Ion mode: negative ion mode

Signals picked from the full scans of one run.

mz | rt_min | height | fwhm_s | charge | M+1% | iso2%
219.986 | 17.41 | 1.4e1 | 11 | - | - | -
156.900 | 17.43 | 9.2e0 | 5 | - | - | -
425.109 | 17.45 | 1.5e1 | 10 | - | - | -
146.878 | 17.45 | 5.1e0 | 7 | - | - | -
176.846 | 17.46 | 1.4e1 | 15 | - | - | -
789.199 | 17.46 | 9.1e0 | 10 | - | - | -
810.504 | 17.46 | 8.1e0 | 7 | - | - | -
184.864 | 17.48 | 1.6e1 | 9 | - | - | -
134.896 | 17.48 | 1.2e1 | 7 | - | - | -
637.143 | 17.50 | 1.7e1 | 10 | - | - | -
162.895 | 17.50 | 1.4e1 | 17 | - | - | -
638.158 | 17.50 | 7.0e0 | 11 | - | - | -
179.008 | 17.50 | 5.1e0 | 10 | - | - | -
1001.271 | 17.51 | 1.0e1 | 9 | - | - | -
180.838 | 17.53 | 1.4e1 | 10 | - | - | -
123.908 | 17.53 | 4.1e0 | 10 | - | - | -
158.896 | 17.55 | 6.5e0 | 8 | - | - | -
339.203 | 17.55 | 6.1e0 | 8 | - | - | -
330.989 | 17.55 | 5.1e0 | 15 | - | - | -
130.993 | 17.56 | 6.1e0 | 10 | - | - | -
713.182 | 17.58 | 1.8e1 | 7 | - | - | -
714.176 | 17.58 | 1.8e1 | 10 | - | - | -
219.987 | 17.58 | 1.5e1 | 8 | - | - | -
325.186 | 17.60 | 1.7e1 | 9 | - | - | -
691.546 | 17.60 | 1.0e1 | 6 | - | - | -
118.928 | 17.60 | 1.0e1 | 6 | - | - | -
265.148 | 17.62 | 9.1e0 | 12 | - | - | -
132.923 | 17.65 | 7.8e0 | 8 | - | - | -
302.791 | 17.68 | 1.5e1 | 9 | - | - | -
333.939 | 17.68 | 1.2e1 | 8 | - | - | -
605.879 | 17.70 | 1.2e1 | 6 | - | - | -
426.930 | 17.70 | 1.0e1 | 7 | - | - | -
724.862 | 17.72 | 1.7e1 | 7 | - | - | -
789.220 | 17.72 | 1.7e1 | 10 | - | - | -
735.151 | 17.72 | 1.4e1 | 7 | - | - | -
190.886 | 17.72 | 1.0e1 | 8 | - | - | -
877.826 | 17.72 | 9.1e0 | 8 | - | - | -
161.895 | 17.73 | 8.9e0 | 12 | - | - | -
142.884 | 17.75 | 1.5e1 | 17 | - | - | -
291.826 | 17.75 | 1.1e1 | 9 | - | - | -
